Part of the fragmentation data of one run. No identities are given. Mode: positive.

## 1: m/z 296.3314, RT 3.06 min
strong (>30%): 149.023
medium (5-30%): 205.086 279.159 296.331
weak (<5%): 121.028

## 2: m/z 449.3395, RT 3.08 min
strong (>30%): 59.061 449.346
medium (5-30%): 367.283 389.272
weak (<5%): 88.108 104.997 140.146 171.156 177.113 319.196 389.238

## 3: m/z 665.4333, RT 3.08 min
strong (>30%): 656.918 665.436
weak (<5%): 71.086 85.099 147.081 165.095 169.024 256.297 291.226 291.240 335.263 541.167 550.483 593.847 605.211 656.968

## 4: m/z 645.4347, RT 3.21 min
strong (>30%): 301.141
medium (5-30%): 367.284 645.426
weak (<5%): 301.074 301.092 585.405

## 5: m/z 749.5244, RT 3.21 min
strong (>30%): 689.502 749.529
medium (5-30%): 465.250 615.457 629.487
weak (<5%): 191.148 367.292 391.214 391.227 405.222 437.271 452.222 506.271 634.599 696.391 696.415 698.411 714.397

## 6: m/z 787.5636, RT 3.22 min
strong (>30%): 443.268 787.559
medium (5-30%): 309.209 383.247 635.484 653.517 727.544
weak (<5%): 184.076 327.221 401.264 653.490 667.513 669.518 695.512 727.485 727.611 785.013

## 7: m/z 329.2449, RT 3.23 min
strong (>30%): 329.243
medium (5-30%): 98.983 311.352
weak (<5%): 59.060 62.062 163.110 174.993 176.977 176.991 230.244 251.001 252.997 255.117 269.250 270.281 311.316 312.298 312.315

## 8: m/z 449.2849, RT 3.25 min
strong (>30%): 59.062 367.283 449.289
medium (5-30%): 104.991 315.227 389.256 389.278 432.305
weak (<5%): 171.152 307.235 315.212 366.109 393.072 405.267

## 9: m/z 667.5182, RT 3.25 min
strong (>30%): 667.517
medium (5-30%): 282.310 309.207 323.224 607.500
weak (<5%): 301.135 323.241 339.182 383.245 389.341 563.263 607.275 607.390 607.407 607.472 607.526 631.609 649.437

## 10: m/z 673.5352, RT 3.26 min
strong (>30%): 329.243 673.535
medium (5-30%): 282.319 367.284 613.509
weak (<5%): 283.325 367.246 389.264 395.258 395.303 399.237 548.035 560.074 591.387 615.436 638.459 638.483 656.511

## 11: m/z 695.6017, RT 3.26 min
strong (>30%): 351.308 580.544 695.597
weak (<5%): 350.300 350.311 351.237 413.261 417.315 580.505 686.945 693.280

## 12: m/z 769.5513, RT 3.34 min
strong (>30%): 769.549
weak (<5%): 89.058 133.084 177.118 267.178 270.327 271.312 341.345 355.792 379.300 414.269 491.362 709.315 711.484 761.024

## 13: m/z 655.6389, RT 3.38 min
strong (>30%): 270.315 638.344 655.638
medium (5-30%): 301.139 377.312 386.342 595.340
weak (<5%): 175.108 228.203 271.313 311.300 353.188 354.184 377.333 377.356 582.268 582.306 595.374

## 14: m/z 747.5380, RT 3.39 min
strong (>30%): 747.541
medium (5-30%): 356.388 739.020
weak (<5%): 133.085 177.113 270.323 306.280 356.251 357.154 357.404 413.245 413.284 414.267 429.396 473.422 649.521 685.174 729.527

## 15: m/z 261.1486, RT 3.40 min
strong (>30%): 98.974 99.980 261.151
medium (5-30%): 88.113 121.084 139.997 158.991 159.995 160.035

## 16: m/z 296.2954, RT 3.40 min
strong (>30%): 149.023
medium (5-30%): 205.086 279.159 296.296
weak (<5%): 121.028

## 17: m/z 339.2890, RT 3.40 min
strong (>30%): 339.287
medium (5-30%): 59.062 123.116 219.085 256.127 256.962 321.206
weak (<5%): 59.069 60.085 81.074 88.115 98.979 102.131 149.026 158.994 196.082 277.043

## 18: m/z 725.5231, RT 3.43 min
strong (>30%): 725.518
medium (5-30%): 335.125 382.273 413.270 529.976 530.480 665.538
weak (<5%): 89.058 335.255 353.230 473.923 530.009 530.504 665.578 708.505

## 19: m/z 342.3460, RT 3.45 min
strong (>30%): 301.141
medium (5-30%): 59.062 284.295 324.328
weak (<5%): 268.277 268.292 282.315 284.326 300.179 302.143 324.363 325.222 325.314

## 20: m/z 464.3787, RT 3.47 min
strong (>30%): 74.097 423.322
medium (5-30%): 57.072 125.001 139.114 171.139 180.977 184.080 297.278 306.275 306.289 391.291 421.972 423.296 423.348 446.376 447.100 447.137

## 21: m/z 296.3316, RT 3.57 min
strong (>30%): 149.023 296.332
medium (5-30%): 205.085 279.158
weak (<5%): 57.072 69.072 83.087 97.102 121.029

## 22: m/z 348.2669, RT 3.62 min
strong (>30%): 313.272 331.002 331.292 348.266
medium (5-30%): 98.982 98.990 112.076 113.060 174.984 176.984 239.233 252.993 313.257 313.295 331.166 331.203 331.272 331.333

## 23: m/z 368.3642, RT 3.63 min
strong (>30%): 59.062
medium (5-30%): 88.112 89.117 310.308 310.323 326.311 350.345 350.376
weak (<5%): 55.056 81.072 275.268 293.279 310.295 323.315 323.332 336.333 351.213 351.332

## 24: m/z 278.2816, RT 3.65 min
strong (>30%): 149.023
medium (5-30%): 98.973 158.011 205.084
weak (<5%): 121.026 149.052 169.089 176.028 194.104 218.079 237.088 261.254

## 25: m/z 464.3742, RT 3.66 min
strong (>30%): 74.098 464.378
medium (5-30%): 446.319
weak (<5%): 59.061 88.114 165.092 167.038 171.137 292.290 382.302 406.359 423.331 429.333 431.078 447.099 447.278

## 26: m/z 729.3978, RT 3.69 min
strong (>30%): 729.401
weak (<5%): 59.063 184.074 339.379 609.173 685.241 711.467 712.569

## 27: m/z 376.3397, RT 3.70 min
strong (>30%): 341.305 359.316
medium (5-30%): 267.269 285.282 376.340
weak (<5%): 55.057 57.072 71.086 81.072 83.085 85.100 95.086 111.118 123.116 249.261 341.204 341.349 358.174

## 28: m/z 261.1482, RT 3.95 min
strong (>30%): 98.975 140.001 141.004 158.993 200.058 201.049
medium (5-30%): 99.976 159.013 160.035 160.044 178.062

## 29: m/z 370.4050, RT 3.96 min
strong (>30%): 370.403
medium (5-30%): 352.390 353.343
weak (<5%): 59.063 88.111 252.272 254.291 284.290 310.315 311.197 312.321 312.338 314.312 325.327 328.320 352.331 352.366 353.277

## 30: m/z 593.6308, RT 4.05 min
strong (>30%): 284.331
medium (5-30%): 593.634
weak (<5%): 285.333 310.308 421.438

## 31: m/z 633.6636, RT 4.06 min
strong (>30%): 284.332 355.413
medium (5-30%): 285.336 350.342 354.410
weak (<5%): 279.154 573.292 616.467

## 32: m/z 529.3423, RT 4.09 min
strong (>30%): 473.286 529.344
medium (5-30%): 211.048 267.114 284.329 417.220 494.394
weak (<5%): 211.067 285.331 305.093 361.141 361.155 361.174 362.976 469.274 469.288

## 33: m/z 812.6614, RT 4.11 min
strong (>30%): 284.332 812.673
medium (5-30%): 529.339 627.538
weak (<5%): 184.070 207.998 404.260 529.373 605.543 605.567 627.568

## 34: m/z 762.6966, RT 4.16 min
strong (>30%): 284.331 762.700
weak (<5%): 184.073 413.266 479.374 577.518

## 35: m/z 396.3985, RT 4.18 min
strong (>30%): 338.341 396.395
medium (5-30%): 59.064 284.328 379.342
weak (<5%): 109.105 118.085 118.124 308.293 336.263 336.338 336.351 343.311 364.352 378.323 378.368 378.417 379.284

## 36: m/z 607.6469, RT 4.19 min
strong (>30%): 284.332
medium (5-30%): 184.071 324.327 589.443 607.649
weak (<5%): 104.107 185.073 285.331 296.304 310.318 393.297 495.264 547.287 589.472 605.532

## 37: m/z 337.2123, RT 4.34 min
strong (>30%): 59.063 337.210
medium (5-30%): 279.103
weak (<5%): 201.039 216.949 219.082 254.064 254.157 320.309

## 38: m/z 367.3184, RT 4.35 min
strong (>30%): 88.113 89.116
medium (5-30%): 322.319 349.335
weak (<5%): 88.076 89.073 110.062 127.090 149.139 280.099 297.331 301.133 322.304 325.324 338.344 339.360 349.317 349.353

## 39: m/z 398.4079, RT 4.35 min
strong (>30%): 398.411
medium (5-30%): 59.062 338.047 338.348 340.358 340.377 362.380 380.393 381.323 381.365 381.400
weak (<5%): 100.113 109.104 249.253 303.297 339.330 340.341 380.417

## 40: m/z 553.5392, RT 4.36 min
strong (>30%): 495.490 536.459
medium (5-30%): 133.083 285.336 342.346 477.491
weak (<5%): 59.061 89.059 134.092 177.114 284.341 341.340 477.472 478.465 495.244 495.257 535.443 536.524

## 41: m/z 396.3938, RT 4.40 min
strong (>30%): 396.394
medium (5-30%): 59.063 326.342 338.342
weak (<5%): 118.122 254.284 284.169 295.196 336.365 351.358 352.360 354.308 361.259 361.350 378.359 378.402 379.326 379.354

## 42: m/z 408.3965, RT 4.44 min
strong (>30%): 149.023 391.285
medium (5-30%): 167.033 279.160 408.396
weak (<5%): 57.072 71.087 113.131 121.028 261.150 366.350

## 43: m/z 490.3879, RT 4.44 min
strong (>30%): 100.112
medium (5-30%): 362.336 391.258 417.255 430.373 434.257 441.337 455.370 473.313 473.334 473.380
weak (<5%): 88.113 135.084 140.145 153.129 378.191 455.331 473.284

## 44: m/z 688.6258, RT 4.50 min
strong (>30%): 298.346 688.627
medium (5-30%): 270.314 351.348
weak (<5%): 149.021 150.027 279.157 284.329 350.344 391.288 392.287 393.290 653.468 671.504

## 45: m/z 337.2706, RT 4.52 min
strong (>30%): 59.062
medium (5-30%): 279.089 303.311 321.317
weak (<5%): 123.112 156.135 219.086 237.225 279.103 301.243

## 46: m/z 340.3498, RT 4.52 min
strong (>30%): 254.284 298.311 323.322
medium (5-30%): 280.301 284.292 305.309
weak (<5%): 57.072 69.073 70.072 81.071 83.086 98.105 111.115 122.103 150.135 270.277 270.312 296.298

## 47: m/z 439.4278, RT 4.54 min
strong (>30%): 102.091 102.126 338.343 352.361 422.403 439.427
medium (5-30%): 69.068 286.178 322.320 352.346 379.136 398.286 398.301 405.369 407.359 422.308
weak (<5%): 88.113 266.959

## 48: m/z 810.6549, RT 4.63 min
strong (>30%): 473.319 810.657
medium (5-30%): 338.376 361.194 417.258
weak (<5%): 305.129 338.339

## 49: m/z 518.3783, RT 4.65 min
strong (>30%): 361.192 417.255 473.319 518.376
medium (5-30%): 249.072 305.133
weak (<5%): 159.065 360.320 381.308 516.711

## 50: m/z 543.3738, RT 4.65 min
strong (>30%): 543.369
medium (5-30%): 71.062 508.344
weak (<5%): 59.061

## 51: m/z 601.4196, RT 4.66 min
strong (>30%): 129.101 601.422
medium (5-30%): 87.055 541.151
weak (<5%): 133.086

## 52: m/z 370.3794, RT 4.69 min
strong (>30%): 59.063 370.377
medium (5-30%): 282.312 312.326 353.346
weak (<5%): 88.113 201.960 227.129 302.161 325.322 335.331 352.355 352.372 352.394 353.232

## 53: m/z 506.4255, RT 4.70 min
strong (>30%): 377.188 433.252 489.314 506.423
medium (5-30%): 88.112 265.060 321.124
weak (<5%): 116.141 265.074 448.406

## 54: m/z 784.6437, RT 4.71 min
strong (>30%): 417.256 473.320
medium (5-30%): 184.072 361.193 393.302 394.305 414.264 433.242 489.324 599.495
weak (<5%): 249.071 312.370 394.379 413.279 506.348 595.478 766.525 767.501

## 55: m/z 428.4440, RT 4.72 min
strong (>30%): 410.436 428.445
medium (5-30%): 336.363 392.426
weak (<5%): 88.112 98.099 102.131 151.076 191.107 284.323 284.338 294.316 294.333 296.324 327.074 410.371 411.305 411.340

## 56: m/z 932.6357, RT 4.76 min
strong (>30%): 621.312 932.644
medium (5-30%): 270.327 312.358 509.199 672.513
weak (<5%): 270.315 311.352 312.337 473.320 870.802 915.602

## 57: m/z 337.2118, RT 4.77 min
strong (>30%): 59.063 337.215
medium (5-30%): 267.270
weak (<5%): 57.073 67.055 71.086 81.070 95.085 99.117 109.102 120.081 137.135 161.132 254.146 275.024 279.086 279.102 319.340

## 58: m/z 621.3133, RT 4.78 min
strong (>30%): 621.313
medium (5-30%): 453.129 509.191 565.253
weak (<5%): 215.142 223.051 241.068 241.199 270.311 271.208 279.109 279.123 335.184 352.363 397.054 397.073 526.237 604.476

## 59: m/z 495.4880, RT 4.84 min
strong (>30%): 413.271 495.484
medium (5-30%): 477.245
weak (<5%): 59.061 88.110 88.118 89.113 103.129 104.064 169.128 217.110 375.234 411.932 435.267 435.394 460.416 478.379 478.493

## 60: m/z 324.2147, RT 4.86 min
strong (>30%): 149.022 279.159
medium (5-30%): 57.073 72.076 86.094 205.077 205.091 222.122 264.144 282.147 282.179 289.153 307.184
weak (<5%): 84.086 101.061 164.108 223.105

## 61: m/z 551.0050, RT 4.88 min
strong (>30%): 551.004
medium (5-30%): 140.147 494.937
weak (<5%): 58.065 494.949 549.256

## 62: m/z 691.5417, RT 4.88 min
strong (>30%): 413.268 691.541
medium (5-30%): 184.073 301.141

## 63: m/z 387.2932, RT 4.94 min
strong (>30%): 387.293
medium (5-30%): 149.060 173.133 324.957 327.080 370.343
weak (<5%): 67.053 121.024 131.084 159.125 233.149 301.139 327.355 359.331 369.385 370.388

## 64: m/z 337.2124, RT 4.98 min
strong (>30%): 59.062 337.212
medium (5-30%): 279.096
weak (<5%): 57.070 57.077 67.056 71.088 81.070 95.087 109.100 123.122 201.048 249.251 267.270 319.340

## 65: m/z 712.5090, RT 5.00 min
strong (>30%): 712.516
medium (5-30%): 88.115 322.346 630.453
weak (<5%): 365.217 365.236 434.377 549.320 652.323 695.507 710.254

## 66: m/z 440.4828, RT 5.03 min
strong (>30%): 440.478
medium (5-30%): 59.066 399.290 422.395 422.451
weak (<5%): 88.116 131.055 170.090 198.985 311.115 353.361 382.371 382.421 405.358 422.467 423.227 423.387 423.417

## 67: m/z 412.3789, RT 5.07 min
strong (>30%): 394.437 395.389 412.382
medium (5-30%): 59.063 111.118 125.097 254.285 282.311 323.308 324.324 338.374 354.373 356.391 377.374
weak (<5%): 88.114 97.102 125.132 323.332

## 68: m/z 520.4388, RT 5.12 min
strong (>30%): 503.330
medium (5-30%): 251.048 363.173 391.199 391.216 447.257 447.273 520.435
weak (<5%): 88.114 102.126 307.106

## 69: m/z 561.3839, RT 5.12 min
strong (>30%): 561.376
medium (5-30%): 59.060 88.114 356.393
weak (<5%): 59.063 59.071 273.092

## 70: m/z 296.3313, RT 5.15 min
strong (>30%): 149.023 296.332
medium (5-30%): 205.085 279.159
weak (<5%): 121.028

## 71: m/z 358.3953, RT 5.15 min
strong (>30%): 340.386 341.096
medium (5-30%): 254.281 256.301 272.295 338.384 340.354 341.363
weak (<5%): 86.097 152.064 229.039 256.958 256.972 338.413

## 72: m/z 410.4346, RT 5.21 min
strong (>30%): 322.310 392.426 393.385
medium (5-30%): 336.328 368.354 392.381 393.292
weak (<5%): 59.063 62.062 72.082 132.140 149.024 150.026 151.031 339.333 339.352

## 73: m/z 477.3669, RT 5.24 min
strong (>30%): 59.062 419.348
medium (5-30%): 420.418
weak (<5%): 88.116

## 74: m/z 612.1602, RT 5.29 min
strong (>30%): 223.063 281.051 297.084 355.073 595.132 612.168
medium (5-30%): 207.033 266.999 299.064 371.101 373.078
weak (<5%): 59.065 73.049 191.005

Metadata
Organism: Mus musculus
Time: 24 weeks of age
Treatment: high-fat diet plus streptozotocin
Material: dorsal root ganglia
Strain: C57BL/6
Project: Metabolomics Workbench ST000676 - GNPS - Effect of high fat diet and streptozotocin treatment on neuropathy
